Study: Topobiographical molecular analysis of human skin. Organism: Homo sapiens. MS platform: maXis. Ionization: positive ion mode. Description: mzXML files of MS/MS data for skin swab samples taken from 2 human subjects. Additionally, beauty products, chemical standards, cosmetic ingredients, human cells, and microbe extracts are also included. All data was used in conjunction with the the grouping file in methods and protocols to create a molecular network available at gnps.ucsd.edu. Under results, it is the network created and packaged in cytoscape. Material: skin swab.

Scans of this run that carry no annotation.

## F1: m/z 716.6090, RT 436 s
- [133.085] 182
- [177.110] 151
- [221.138] 95
- [285.279] 234
- [286.279] 86
- [329.304] 175
- [330.310] 91
- [503.305] 146
- [699.525] 1000
- [700.528] 384

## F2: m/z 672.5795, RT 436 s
- [133.084] 200
- [177.113] 223
- [221.139] 116
- [265.165] 122
- [285.281] 227
- [309.190] 85
- [329.306] 86
- [655.497] 1000
- [656.505] 416
- [657.501] 112

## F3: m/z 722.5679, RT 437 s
- [237.888] 683
- [261.118] 585
- [273.174] 610
- [381.107] 927
- [670.982] 707
- [676.339] 634
- [701.540] 683
- [718.563] 731
- [719.563] 1000
- [720.971] 610

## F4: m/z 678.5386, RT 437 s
- [337.106] 554
- [338.106] 103
- [339.110] 47
- [365.136] 1000
- [366.141] 228
- [674.524] 68
- [675.538] 81
- [676.524] 40

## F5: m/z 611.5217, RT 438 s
- [133.087] 848
- [177.109] 1000
- [221.139] 324
- [269.248] 310
- [283.171] 324
- [285.279] 883
- [286.283] 317
- [329.307] 552
- [415.252] 386
- [567.447] 331

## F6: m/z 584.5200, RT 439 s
- [133.085] 131
- [177.112] 179
- [197.226] 86
- [221.139] 95
- [285.278] 164
- [329.305] 104
- [371.228] 256
- [372.233] 118
- [567.446] 1000
- [568.450] 432

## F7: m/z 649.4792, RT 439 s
- [149.060] 65
- [307.260] 72
- [328.068] 65
- [336.260] 62
- [337.105] 1000
- [338.107] 373
- [365.132] 144
- [568.814] 67
- [605.391] 69
- [647.458] 65

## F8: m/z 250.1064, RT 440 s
- [104.046] 65
- [151.054] 83
- [176.060] 285
- [201.058] 84
- [202.065] 60
- [203.075] 262
- [204.081] 181
- [205.087] 83
- [232.076] 1000
- [233.077] 250

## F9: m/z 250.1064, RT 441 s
- [105.033] 91
- [176.061] 151
- [177.067] 124
- [178.078] 107
- [202.063] 64
- [203.074] 174
- [204.079] 203
- [222.094] 44
- [232.075] 1000
- [233.078] 137

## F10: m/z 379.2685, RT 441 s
- [105.034] 49
- [177.068] 59
- [203.073] 139
- [204.080] 194
- [205.082] 52
- [232.076] 315
- [233.081] 46
- [250.087] 1000
- [251.090] 251
- [252.093] 46

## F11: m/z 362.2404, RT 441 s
- [105.034] 371
- [163.075] 1000
- [164.078] 149
- [165.078] 57
- [203.073] 83
- [204.079] 64
- [232.076] 185
- [243.102] 98
- [250.086] 296
- [251.091] 90

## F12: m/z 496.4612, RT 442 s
- [133.087] 167
- [177.113] 103
- [283.177] 193
- [285.279] 123
- [329.306] 50
- [479.395] 1000
- [480.397] 256
- [481.401] 65

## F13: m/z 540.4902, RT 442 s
- [133.087] 182
- [177.112] 114
- [221.135] 71
- [283.176] 73
- [285.278] 132
- [327.201] 165
- [329.303] 151
- [523.422] 1000
- [524.425] 435
- [525.433] 128

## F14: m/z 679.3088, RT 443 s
- [337.106] 405
- [338.107] 77
- [365.136] 1000
- [366.141] 270
- [514.417] 47

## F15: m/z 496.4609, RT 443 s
- [133.086] 96
- [177.112] 89
- [221.139] 48
- [283.176] 183
- [285.277] 104
- [329.305] 114
- [435.369] 43
- [479.394] 1000
- [480.398] 322
- [481.397] 50

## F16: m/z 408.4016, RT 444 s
- [133.086] 135
- [151.097] 54
- [177.112] 88
- [195.123] 390
- [196.126] 42
- [391.342] 1000
- [392.344] 181

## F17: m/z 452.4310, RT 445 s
- [133.086] 271
- [177.111] 147
- [221.137] 110
- [239.151] 467
- [285.282] 118
- [329.306] 121
- [417.298] 102
- [435.369] 1000
- [436.369] 252
- [437.375] 113

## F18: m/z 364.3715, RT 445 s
- [127.149] 54
- [133.087] 306
- [151.096] 1000
- [152.099] 48
- [164.076] 47
- [197.226] 48
- [243.099] 69
- [303.284] 52
- [347.313] 718
- [348.316] 177

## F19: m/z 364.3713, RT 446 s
- [105.036] 59
- [113.136] 59
- [127.147] 70
- [133.086] 285
- [151.096] 1000
- [152.102] 113
- [239.144] 61
- [243.103] 135
- [347.316] 581
- [348.318] 220

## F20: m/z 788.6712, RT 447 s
- [101.060] 277
- [101.100] 298
- [135.116] 308
- [173.154] 1000
- [231.192] 723
- [289.237] 447
- [347.274] 372
- [365.287] 362
- [771.581] 659
- [772.581] 468

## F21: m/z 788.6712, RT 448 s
- [95.085] 281
- [115.111] 528
- [173.153] 1000
- [174.162] 315
- [233.180] 270
- [295.189] 270
- [347.274] 292
- [437.253] 270
- [449.292] 393
- [771.584] 393

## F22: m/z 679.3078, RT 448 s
- [337.105] 453
- [338.105] 85
- [365.135] 1000
- [366.139] 277

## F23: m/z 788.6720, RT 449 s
- [115.111] 450
- [117.090] 328
- [173.154] 1000
- [174.157] 260
- [231.197] 817
- [289.238] 397
- [417.266] 244
- [445.335] 237
- [771.575] 634
- [772.582] 397

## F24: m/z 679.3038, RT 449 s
- [337.104] 623
- [338.109] 116
- [365.136] 1000
- [366.139] 349
- [367.145] 100

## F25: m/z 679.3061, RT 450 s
- [337.104] 562
- [338.108] 170
- [365.136] 1000
- [366.138] 251
- [367.137] 67

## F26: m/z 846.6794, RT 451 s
- [115.076] 144
- [177.116] 127
- [283.262] 1000
- [284.271] 208
- [309.175] 133
- [424.223] 133
- [506.351] 133
- [565.315] 139
- [608.420] 144
- [829.588] 312

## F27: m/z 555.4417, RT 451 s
- [133.086] 134
- [309.278] 1000
- [310.284] 282
- [337.110] 113
- [538.373] 144
- [546.882] 629
- [547.390] 302
- [547.893] 148
- [549.360] 186
- [549.861] 120

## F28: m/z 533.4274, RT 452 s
- [124.080] 209
- [309.280] 1000
- [310.281] 407
- [435.367] 248
- [452.395] 271
- [457.352] 419
- [524.873] 562
- [525.372] 624
- [525.870] 345
- [527.352] 450

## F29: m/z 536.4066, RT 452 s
- [309.277] 1000
- [310.284] 252
- [457.350] 903
- [524.866] 578
- [525.370] 194
- [527.346] 202
- [527.849] 329
- [533.388] 481
- [533.887] 539
- [534.395] 264

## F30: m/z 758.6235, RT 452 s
- [109.101] 110
- [253.174] 102
- [283.263] 1000
- [284.267] 205
- [365.134] 276
- [741.546] 182
- [742.538] 110
- [755.526] 110
- [756.027] 227
- [756.541] 114
